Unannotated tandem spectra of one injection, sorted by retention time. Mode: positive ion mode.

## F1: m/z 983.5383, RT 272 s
89.0587   2, 133.0833   3, 171.1072   2, 209.1525   2, 215.1266   14, 216.1336   4, 259.1551   3, 302.2711   2, 305.1186   1, 321.1235   2, 335.0646   2, 369.2032   2, 475.2566   1, 511.2661   2, 519.2900   2, 521.3206   2, 551.2886   2, 646.9321   2, 963.5815   2, 968.5833   2, 979.5828   13, 979.6826   2, 980.4565   2, 980.5282   2, 980.5963   4, 981.5207   3, 981.5720   5, 983.5391   100

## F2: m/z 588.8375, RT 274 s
89.0598   9, 121.0728   5, 133.0865   13, 157.1250   7, 169.1178   5, 171.0994   13, 189.1123   12, 197.1183   5, 199.1347   5, 215.1280   100, 216.1307   12, 221.1371   6, 259.1521   12, 303.1822   12, 347.2050   5, 486.2730   8, 486.7742   6, 552.3089   5, 562.3170   5, 568.8398   5, 569.3402   9, 571.3202   9, 571.3564   7, 571.8223   10, 573.3647   4, 585.3162   7, 586.3438   9, 587.3340   21

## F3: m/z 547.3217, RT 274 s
79.0541   13, 87.0425   24, 89.0609   25, 101.0609   14, 125.0967   18, 133.0843   26, 167.1083   15, 170.1188   11, 171.1005   23, 177.0968   14, 189.1130   16, 199.1318   22, 213.1462   12, 215.1281   100, 216.1341   23, 259.1646   16, 303.1809   13, 337.2440   14, 347.2173   13, 403.2247   14, 442.2325   13, 461.7743   12, 514.3060   13, 533.3177   13, 544.2803   17, 544.3127   14, 545.2585   12, 545.3334   60

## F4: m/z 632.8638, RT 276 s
89.0591   12, 121.0778   6, 125.0948   14, 133.0864   15, 171.1003   9, 177.1107   6, 189.1109   7, 215.1274   100, 216.1309   12, 227.1272   7, 259.1528   11, 303.1798   15, 415.2312   6, 527.8273   5, 606.3428   7, 612.8710   8, 613.3661   5, 615.3511   10, 615.8510   9, 616.3448   5, 617.3471   5, 617.3797   6, 624.8528   6, 630.3737   10, 630.8899   9, 631.3265   9, 631.3631   14, 632.8661   39

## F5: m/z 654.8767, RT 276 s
89.0587   7, 121.0736   7, 125.0950   7, 133.0845   11, 171.1017   10, 177.1112   7, 189.1119   6, 197.1183   6, 199.1317   6, 201.1099   5, 215.1282   100, 216.1309   13, 259.1560   8, 303.1778   11, 347.2094   7, 634.8866   6, 635.3895   7, 637.3531   11, 637.8618   8, 643.8945   6, 646.8629   5, 651.3839   9, 651.8604   5, 652.3168   6, 652.3940   15, 652.9070   11, 653.3234   7, 654.8771   34

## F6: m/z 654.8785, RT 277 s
89.0600   8, 97.1025   6, 125.0952   7, 133.0851   16, 171.1028   6, 177.1136   4, 197.1203   12, 199.1346   7, 215.1282   100, 216.1327   7, 259.1525   6, 303.1834   7, 347.2091   6, 391.2364   6, 562.3192   5, 637.8655   5, 652.4043   9, 652.9095   4, 653.3188   8, 654.8790   21

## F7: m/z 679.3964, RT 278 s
89.0609   9, 133.0871   16, 153.0896   6, 171.0995   7, 171.1381   9, 177.1099   12, 197.1213   12, 199.1287   6, 215.1272   100, 216.1312   12, 245.1451   7, 251.1438   11, 259.1534   12, 303.1829   9, 337.2353   8, 349.1941   7, 391.2314   7, 574.3238   6, 647.3569   8, 659.3726   10, 668.3757   7, 675.8863   6, 676.3700   21, 676.4136   17, 676.8904   26, 677.3930   41, 677.4553   8, 677.8953   28

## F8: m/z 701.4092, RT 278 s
89.0594   10, 121.0732   6, 133.0864   17, 145.0883   7, 171.1007   7, 171.1363   10, 177.1123   14, 189.1099   6, 199.1334   16, 207.1112   7, 215.1272   100, 216.1299   24, 239.1643   6, 259.1559   13, 303.1813   14, 347.2084   10, 596.3351   6, 639.3651   6, 653.3667   6, 681.3955   8, 683.3814   7, 690.3851   8, 691.3921   7, 698.3717   24, 698.4225   7, 698.9003   46, 699.4030   67, 699.9009   28

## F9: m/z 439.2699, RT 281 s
79.0550   11, 83.0490   21, 89.0588   20, 93.0684   14, 97.0996   30, 109.1028   19, 113.0603   13, 120.0702   17, 125.0952   27, 129.1283   12, 149.0995   14, 155.1083   11, 171.1402   20, 181.0607   17, 181.1228   11, 183.1422   14, 187.1480   14, 221.1371   15, 227.1272   12, 239.1734   12, 243.1602   14, 245.1847   12, 419.3322   13, 436.2781   17, 437.2582   28, 437.3241   14, 437.7407   15, 439.2655   100

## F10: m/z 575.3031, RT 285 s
83.0861   17, 89.0600   38, 125.0603   15, 125.0940   38, 133.0882   33, 157.0869   19, 171.0992   30, 199.1328   17, 215.1271   25, 227.1277   100, 229.1390   21, 245.1400   20, 369.1917   31, 383.2115   14, 387.2000   42, 399.2403   17, 401.2226   23, 415.2385   29, 539.2896   35, 540.3000   19, 555.3452   15, 557.2973   44, 558.2947   15, 572.2606   15, 572.3336   37, 573.2569   16, 573.3113   32, 573.3411   34

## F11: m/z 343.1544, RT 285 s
95.0464   9, 123.0457   7, 125.0942   7, 127.1087   10, 129.0587   7, 131.0557   7, 135.0421   19, 135.1120   7, 146.0671   12, 149.0597   13, 155.0696   16, 161.0587   13, 161.1018   8, 171.0471   8, 183.1061   7, 189.0914   16, 199.0249   7, 211.1757   7, 227.0735   8, 227.1079   13, 259.1499   7, 283.1262   9, 289.2191   9, 305.1731   8, 307.2262   7, 311.1241   16, 323.2350   8, 343.1560   100

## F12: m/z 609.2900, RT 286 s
89.0524   12, 123.0795   7, 133.0852   24, 133.1011   11, 139.1081   7, 171.0976   6, 199.1339   11, 209.0800   7, 213.1160   9, 215.1282   10, 221.1177   7, 249.1304   7, 285.0222   7, 293.2174   7, 321.2426   10, 385.2047   7, 421.1796   15, 423.2006   10, 424.2033   7, 571.3447   12, 588.3364   6, 593.8306   7, 606.3632   16, 606.8317   10, 607.3077   18, 607.3520   25, 607.4108   9, 609.2876   100

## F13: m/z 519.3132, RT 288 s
83.0484   5, 97.0977   4, 111.0398   5, 121.1052   4, 133.0864   9, 135.1108   4, 167.1119   5, 171.1388   9, 173.1775   4, 189.1299   4, 215.1352   6, 231.1346   4, 233.1124   4, 239.1557   4, 275.2051   4, 279.1874   4, 288.1637   4, 314.1784   6, 316.1599   5, 359.2325   4, 373.1914   4, 461.2877   5, 485.2880   6, 516.3002   6, 516.3904   4, 517.2737   15, 517.3115   30, 519.3187   100

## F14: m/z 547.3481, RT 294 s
89.0574   14, 97.1002   28, 125.0951   49, 133.0868   22, 143.1052   28, 155.1094   11, 171.1003   41, 189.1126   21, 215.1244   16, 217.1431   13, 227.1298   29, 245.1358   40, 275.1992   14, 279.2305   21, 295.1909   15, 359.2424   36, 360.2388   13, 369.2261   29, 387.2360   100, 388.2465   16, 511.3303   16, 513.3069   15, 529.3373   51, 530.3444   33, 544.3182   11, 545.2681   14, 545.3513   53, 547.3540   74

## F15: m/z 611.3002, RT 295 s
89.0582   3, 125.0950   5, 133.0929   4, 151.1093   3, 163.1149   3, 197.0785   4, 199.1327   3, 211.0969   4, 213.1105   4, 215.1295   12, 227.1286   5, 241.1459   4, 259.1617   3, 309.2439   3, 323.2682   4, 337.2365   3, 423.1976   7, 424.2056   3, 437.2114   7, 583.3473   3, 592.3604   3, 593.3578   4, 608.3528   7, 608.4049   4, 608.8076   4, 608.8464   5, 609.3336   7, 611.3069   100

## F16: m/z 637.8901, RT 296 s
89.0585   62, 123.1185   17, 133.0890   34, 147.1176   22, 153.1278   20, 171.1017   31, 177.1145   24, 179.1060   19, 195.1353   33, 199.1316   23, 215.1255   80, 239.1637   21, 277.2164   34, 279.2347   20, 321.2375   23, 323.1818   17, 323.2598   37, 400.2492   22, 558.2950   17, 600.3426   19, 628.3749   20, 634.3516   19, 634.4017   22, 634.8560   24, 635.3187   35, 635.3780   100, 635.8784   18, 636.3813   38

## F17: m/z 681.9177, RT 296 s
89.0583   34, 125.0953   20, 133.0870   36, 151.1102   29, 177.1098   23, 199.1310   63, 215.1276   100, 239.1620   25, 259.1481   20, 321.2429   31, 323.2576   99, 335.2175   27, 415.2253   23, 493.2425   31, 602.8768   20, 603.3674   22, 622.8369   21, 674.8974   27, 675.3832   22, 678.3883   25, 678.8932   28, 679.3447   56, 679.4038   70, 679.4517   23, 679.9081   26, 680.3359   29, 680.4134   41, 681.9132   47

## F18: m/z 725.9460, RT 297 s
125.0987   40, 133.0849   68, 171.1053   27, 183.1395   20, 201.1134   37, 215.1282   100, 216.1393   23, 227.1276   21, 239.1588   55, 243.1609   25, 321.2437   33, 322.2404   22, 323.2569   60, 335.1708   20, 339.2564   22, 403.2431   19, 463.2566   18, 586.3278   25, 649.8790   19, 708.4017   20, 722.4294   41, 722.9004   20, 723.4142   85, 723.4594   37, 723.9314   36, 724.3747   25, 724.4279   42, 725.9443   66

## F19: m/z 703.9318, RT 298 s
81.0699   14, 89.0588   36, 109.1003   24, 133.0918   22, 151.1098   16, 167.1411   18, 171.0975   24, 199.1334   26, 215.1287   100, 239.1618   53, 245.1395   14, 259.1578   16, 277.2188   16, 278.2144   14, 321.2434   28, 348.2183   15, 349.2070   14, 607.3455   15, 627.3749   19, 627.8655   22, 669.4326   16, 677.4271   18, 695.3939   19, 700.4233   21, 701.4053   60, 701.9110   29, 702.4116   35, 703.9349   24

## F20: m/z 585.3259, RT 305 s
81.0683   18, 87.0437   20, 89.0586   31, 91.0535   15, 109.0986   18, 133.0786   22, 133.0990   20, 139.1096   14, 170.1205   15, 171.1049   36, 177.1132   34, 227.0627   15, 227.1294   16, 245.1367   15, 277.2154   19, 279.2187   15, 381.2321   18, 397.2213   44, 427.2246   15, 529.3054   16, 549.3191   19, 558.0131   15, 565.3750   17, 567.3314   21, 569.3735   23, 582.2994   17, 583.3106   28, 585.3295   100

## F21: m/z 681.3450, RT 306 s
89.0574   8, 133.0891   8, 171.1027   5, 184.0713   4, 199.1313   6, 215.1286   9, 277.2228   4, 305.1714   4, 323.2613   7, 353.2025   4, 367.2089   4, 437.2038   4, 491.2943   4, 493.2428   11, 613.3506   4, 670.3846   4, 678.3254   5, 678.3930   13, 678.8991   8, 679.3374   9, 679.4135   27, 679.4602   93, 681.3464   100

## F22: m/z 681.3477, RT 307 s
89.0604   8, 121.0640   4, 125.0984   5, 171.1030   5, 193.1302   5, 215.1269   11, 221.1174   5, 493.2361   8, 677.8952   4, 678.3834   17, 678.8971   5, 679.3996   23, 679.4600   100, 681.3456   60

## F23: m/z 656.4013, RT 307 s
87.0427   19, 117.0902   42, 121.0623   17, 133.0865   45, 139.1082   19, 153.0902   26, 175.1309   50, 205.0862   18, 209.1169   25, 215.1229   18, 227.1295   100, 233.1348   22, 291.2191   20, 295.2219   24, 335.2185   36, 353.2223   17, 397.2261   30, 453.2430   40, 454.2556   22, 471.2579   30, 621.3547   19, 623.3384   29, 637.8997   20, 645.3870   16, 653.3662   44, 653.4276   22, 654.3555   26, 654.4035   41

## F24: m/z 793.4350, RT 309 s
89.0568   12, 121.0623   9, 133.0869   15, 149.0976   8, 184.0718   9, 199.1367   10, 201.1170   9, 215.1236   16, 303.1961   11, 321.2521   12, 321.6550   10, 333.1732   8, 405.2261   9, 526.3270   11, 576.3234   9, 609.3086   11, 636.3596   12, 759.3987   9, 771.4296   9, 775.4808   9, 789.4857   21, 790.3801   11, 790.4510   19, 790.9321   10, 790.9674   13, 791.3957   19, 791.4692   40, 793.4317   100

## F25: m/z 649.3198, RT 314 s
89.0626   4, 109.0049   4, 123.1131   5, 159.1145   7, 199.1322   10, 215.1268   19, 227.1302   6, 228.1268   5, 231.0541   5, 259.1627   4, 277.2173   7, 293.2028   4, 321.1204   4, 321.2351   6, 323.2682   5, 350.1797   7, 443.2686   5, 461.2132   5, 607.3239   5, 631.8698   4, 645.4147   9, 645.8824   8, 646.3632   10, 646.4108   25, 646.8766   5, 647.3571   10, 647.4056   25, 649.3206   100

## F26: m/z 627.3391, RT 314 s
81.0682   22, 95.0874   15, 125.0975   18, 133.0994   15, 139.0756   15, 157.1254   16, 163.1141   14, 171.1040   34, 209.1177   34, 213.1108   27, 215.1272   31, 221.1365   19, 227.1251   69, 383.2078   40, 397.2233   15, 401.2143   34, 437.2280   15, 439.2370   35, 607.3530   18, 609.3231   66, 610.3428   20, 611.3270   27, 611.3954   19, 624.0331   100, 624.3541   27, 625.0319   19, 625.3244   76, 627.3412   26

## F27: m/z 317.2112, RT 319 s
85.1003   5, 95.0861   7, 97.1006   4, 113.0944   4, 125.0939   4, 133.1004   6, 135.1146   6, 147.1201   6, 149.0976   6, 151.1073   6, 153.0936   4, 163.1137   4, 169.1023   4, 187.1131   5, 189.1192   5, 193.1616   4, 215.1465   5, 225.0490   4, 245.2208   7, 253.1961   6, 263.2353   6, 264.2406   4, 271.2064   8, 272.2103   8, 279.2359   9, 281.2464   11, 299.2583   11, 317.2127   100

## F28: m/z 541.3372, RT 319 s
89.0606   23, 125.0927   23, 133.0840   39, 151.1081   15, 171.1025   46, 217.1341   16, 227.1254   43, 227.1655   14, 323.2642   24, 353.2344   35, 357.2273   14, 369.2274   63, 370.2190   15, 370.2440   14, 381.2344   20, 399.2379   82, 400.2411   17, 413.2213   20, 521.3473   28, 522.3539   15, 523.3303   30, 524.3336   15, 525.3064   19, 538.3514   22, 538.4327   51, 539.3167   35, 539.4302   17, 541.3348   100

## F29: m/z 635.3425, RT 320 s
83.0488   4, 97.1040   4, 133.0851   16, 177.1133   10, 185.1455   4, 189.1165   6, 191.1068   4, 197.1203   5, 199.1337   5, 215.1304   5, 245.1356   5, 247.1346   5, 249.1051   4, 319.2296   5, 325.2742   11, 409.2201   9, 447.2338   9, 460.3175   4, 475.2342   10, 476.2324   5, 614.8884   4, 632.3404   5, 632.3766   7, 632.4659   6, 632.8525   6, 633.3759   27, 633.4745   4, 635.3406   100

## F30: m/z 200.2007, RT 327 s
84.9595   8, 88.0757   6, 95.0878   9, 105.0739   4, 107.0809   5, 109.1000   12, 116.1102   5, 130.1224   7, 153.9369   5, 159.0461   8, 176.1016   9, 200.1990   100

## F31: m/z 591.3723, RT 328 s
89.0631   7, 125.0951   9, 151.1080   4, 171.0309   4, 171.1060   4, 171.1360   8, 177.1137   4, 213.1207   4, 227.1269   11, 245.1418   4, 267.1613   4, 279.2262   4, 285.0180   5, 310.1787   4, 339.2514   4, 401.2274   5, 410.3263   12, 415.2318   4, 416.2422   4, 453.2816   4, 570.3391   6, 571.3484   5, 588.3389   14, 588.4283   8, 589.2749   5, 589.3550   64, 589.8490   10, 591.3686   100

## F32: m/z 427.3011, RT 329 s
95.0477   6, 118.0864   5, 119.0795   9, 133.1006   5, 135.1089   5, 155.1418   5, 157.0406   5, 160.0323   5, 189.1232   6, 195.1234   9, 211.1369   6, 253.1051   5, 263.2537   6, 267.2110   5, 275.2221   5, 284.1550   5, 295.2612   5, 321.2556   6, 353.2861   6, 385.1705   5, 391.2842   5, 393.3151   6, 407.2335   6, 409.3031   5, 411.2944   5, 425.2507   13, 425.2871   11, 427.3064   100

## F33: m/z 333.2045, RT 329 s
113.0908   5, 135.1193   5, 138.0970   6, 141.1303   8, 158.0857   5, 161.1371   6, 162.0513   5, 165.1270   6, 187.1166   17, 209.0953   5, 225.0688   6, 225.1074   8, 246.1034   8, 255.0704   6, 261.2270   6, 268.2731   6, 280.1366   9, 285.0970   6, 289.2115   12, 292.2177   6, 305.1441   6, 315.1976   26, 317.0763   6, 320.1737   9, 322.1794   7, 331.2552   6, 331.3413   11, 333.2015   100

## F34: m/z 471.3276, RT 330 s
97.0683   2, 104.1120   2, 111.1155   2, 127.0914   2, 133.0869   4, 147.1213   3, 149.0907   2, 169.1050   2, 171.1085   3, 173.1331   2, 184.0750   2, 199.1495   2, 199.1657   2, 213.0901   2, 223.1036   2, 251.1790   2, 275.2029   5, 288.2375   2, 297.1888   2, 320.2275   2, 326.2777   2, 347.1838   2, 359.2063   2, 369.1463   2, 452.3038   2, 468.3118   3, 469.3087   18, 471.3284   100

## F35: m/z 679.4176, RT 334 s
89.0576   4, 121.1007   7, 125.0966   4, 133.0877   6, 177.1145   4, 184.0730   7, 195.1358   7, 215.1282   10, 249.1109   5, 257.1332   4, 259.1526   4, 289.1812   5, 311.1919   5, 333.1958   5, 451.2271   4, 491.3140   8, 492.3152   5, 563.3413   5, 641.4121   5, 646.3901   5, 663.3611   4, 676.3412   7, 676.3857   4, 676.4575   5, 677.3544   16, 677.4175   14, 677.9091   7, 679.4136   100

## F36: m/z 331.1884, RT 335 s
93.0664   4, 97.0639   6, 116.1067   4, 149.1281   5, 151.0871   4, 151.1117   4, 152.1139   4, 163.0751   3, 182.1334   4, 187.1094   3, 189.1155   4, 213.0768   5, 213.1089   4, 219.0900   4, 220.1666   4, 225.1522   5, 229.0536   4, 232.1608   4, 234.1479   5, 241.0659   6, 251.2122   4, 269.1796   5, 287.2069   4, 312.1724   5, 316.1802   4, 329.2085   6, 329.2570   5, 331.1903   100

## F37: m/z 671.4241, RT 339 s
89.0594   57, 133.0837   100, 137.1322   31, 151.1115   46, 169.1227   39, 189.0890   35, 199.1335   31, 215.1278   84, 227.1998   36, 243.1405   33, 265.1642   33, 281.2482   53, 307.2675   63, 348.2020   29, 401.2156   31, 415.2403   29, 469.3442   32, 525.2867   29, 651.4128   64, 655.3996   29, 667.9163   29, 668.3356   38, 668.3834   38, 668.9256   74, 669.3550   48, 669.3919   97, 669.4254   87, 669.8962   58

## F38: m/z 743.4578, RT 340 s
89.0602   27, 97.1039   18, 133.0848   46, 153.0867   21, 171.0979   36, 177.1100   28, 215.1281   18, 227.1276   87, 227.2012   100, 239.1484   22, 245.1396   16, 265.1562   18, 293.2112   26, 307.2639   27, 325.2761   17, 397.2273   21, 399.2400   24, 415.2324   61, 483.3669   36, 537.3326   16, 555.3516   23, 569.3163   32, 707.4379   17, 725.4818   17, 740.4720   15, 741.3738   16, 741.4412   44, 741.9305   32

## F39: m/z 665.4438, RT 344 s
87.0428   3, 89.0589   14, 133.0843   15, 175.1076   2, 177.1113   8, 199.1324   3, 215.1297   4, 221.1365   5, 227.1983   7, 266.2545   2, 307.2610   13, 309.2814   8, 310.2855   3, 321.2424   6, 415.2493   3, 583.4511   8, 626.9229   3, 631.4447   2, 647.3951   3, 649.3560   2, 649.4367   3, 651.4138   7, 655.9549   2, 662.3715   5, 662.4867   6, 663.3389   21, 663.4570   6, 665.4448   100

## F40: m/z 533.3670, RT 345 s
83.0891   5, 89.0579   9, 123.1197   3, 133.0852   8, 139.0767   2, 167.1419   3, 177.1105   4, 177.1326   2, 227.1266   4, 227.2011   2, 233.0653   2, 259.1525   2, 276.1701   6, 307.2616   20, 309.2824   3, 321.2417   3, 339.1783   2, 343.2117   3, 377.2318   2, 401.2150   2, 451.3657   6, 513.3061   4, 527.3005   3, 530.3123   2, 530.3409   3, 531.3189   4, 531.3679   8, 533.3668   100

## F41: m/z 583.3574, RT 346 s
81.0707   6, 89.0614   14, 123.1172   6, 125.0922   6, 131.0651   5, 133.0855   22, 163.1104   7, 177.1104   10, 215.1245   9, 233.0719   5, 245.2317   13, 263.2374   19, 281.2456   6, 307.2632   52, 308.2690   8, 321.2406   6, 481.2944   6, 493.2609   5, 555.8165   5, 563.3660   8, 563.8701   10, 564.3646   5, 571.3461   7, 580.3428   31, 580.8539   15, 581.3423   27, 581.8382   10, 583.3535   100

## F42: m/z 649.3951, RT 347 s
89.0588   6, 109.1021   7, 133.0849   17, 161.1313   8, 177.1098   13, 215.1235   7, 245.2257   6, 246.2282   5, 259.1541   8, 263.2410   14, 307.2635   59, 308.2670   18, 309.2790   19, 321.2416   6, 335.1881   8, 421.2122   5, 581.3105   5, 629.4026   22, 629.8937   16, 630.3991   8, 630.4300   5, 646.3906   35, 646.8987   26, 647.3420   35, 647.3909   36, 647.4353   31, 647.8824   10, 649.3995   100

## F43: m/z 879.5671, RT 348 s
89.0609   4, 107.0826   2, 133.0867   5, 177.1114   5, 215.1330   5, 221.1402   2, 241.1555   2, 259.1693   2, 307.2654   6, 308.2742   2, 309.2713   3, 365.2062   2, 715.3895   2, 763.5135   2, 781.5272   10, 782.5327   7, 783.5270   2, 840.5765   2, 875.2102   2, 875.5251   8, 875.6158   4, 876.5231   6, 876.6082   2, 876.8561   3, 877.4440   7, 877.5391   9, 877.6254   2, 879.5656   100

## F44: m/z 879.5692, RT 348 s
89.0591   8, 133.0846   8, 147.1099   1, 177.1097   3, 216.1338   2, 233.0671   2, 266.1768   2, 293.2090   2, 307.2623   6, 308.2697   2, 310.2899   2, 327.2028   2, 407.2448   3, 706.3991   2, 781.5253   16, 782.5358   6, 783.5286   2, 803.5809   3, 829.5258   2, 840.5974   2, 875.5135   5, 875.6096   5, 876.5250   5, 876.8495   3, 877.4452   5, 877.5434   12, 877.5989   3, 879.5668   100

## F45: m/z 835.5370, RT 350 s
89.0605   6, 133.0831   5, 169.1233   4, 215.1298   4, 243.1209   2, 259.1522   3, 277.2156   3, 307.2610   10, 308.2809   3, 309.2804   6, 323.2651   2, 353.2282   3, 429.2475   3, 719.4971   2, 737.5010   37, 738.5037   14, 739.5040   5, 796.5392   4, 816.5123   2, 819.4893   3, 831.4468   2, 831.5000   5, 831.5349   5, 831.9835   3, 832.5301   4, 833.4224   3, 833.5102   16, 835.5392   100

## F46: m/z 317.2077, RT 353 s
83.0502   9, 95.0746   6, 97.1013   16, 109.1072   8, 111.1106   6, 119.0248   10, 137.0970   6, 144.0669   7, 149.0565   6, 153.0898   6, 154.1211   6, 174.0549   6, 197.1487   10, 199.1573   6, 207.2072   7, 217.1123   6, 219.1715   6, 233.1163   6, 240.2365   6, 242.0858   7, 245.2236   7, 254.2376   7, 256.2009   6, 273.2194   10, 279.1375   6, 281.1606   8, 315.3173   7, 317.2036   100

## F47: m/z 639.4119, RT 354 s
89.0589   27, 101.0569   5, 133.0856   43, 134.0896   5, 177.1124   26, 199.1232   4, 221.1367   11, 265.1631   5, 265.2505   6, 309.2782   100, 310.2828   20, 311.2866   4, 323.2522   7, 631.3858   5, 636.3573   5, 636.3913   5, 636.8494   5, 637.3632   5

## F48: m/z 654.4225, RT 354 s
87.0452   10, 89.0596   25, 133.0851   32, 144.0738   4, 177.1126   16, 199.1267   5, 221.1377   9, 265.2531   5, 287.1581   4, 309.2779   100, 310.2848   28, 325.2683   4, 467.3157   4, 652.3766   5

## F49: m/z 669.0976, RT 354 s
87.0425   7, 89.0590   37, 133.0864   19, 177.1131   24, 189.0422   5, 199.1321   6, 215.1245   6, 221.1391   6, 265.1659   4, 276.1572   4, 307.2640   18, 309.2782   100, 310.2809   22, 323.2584   12, 569.3049   4, 613.3350   6, 633.4501   4, 667.4015   11

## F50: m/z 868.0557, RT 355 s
89.0589   26, 133.0859   22, 144.0790   4, 171.1003   5, 175.0956   4, 177.1068   10, 215.1303   7, 307.2620   4, 309.2794   100, 310.2802   11, 323.2586   5, 569.3165   5, 657.3718   5, 848.5398   5, 851.0399   6, 851.5555   5, 861.5577   9, 862.0650   10, 864.5214   4, 865.5551   15, 866.0842   15, 866.5057   4, 868.0557   32

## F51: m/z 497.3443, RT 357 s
85.0634   1, 89.0595   2, 102.0676   1, 104.1085   2, 133.0833   3, 143.0668   1, 173.1227   2, 184.0720   6, 215.1307   2, 233.1332   2, 245.1376   2, 294.1514   1, 307.2607   5, 309.2852   2, 323.2499   1, 383.2445   2, 426.2170   1, 428.7149   1, 441.1830   1, 446.2888   3, 479.3505   1, 494.2979   5, 494.7471   3, 494.7982   1, 495.2514   2, 495.3426   10, 495.4055   1, 497.3443   100
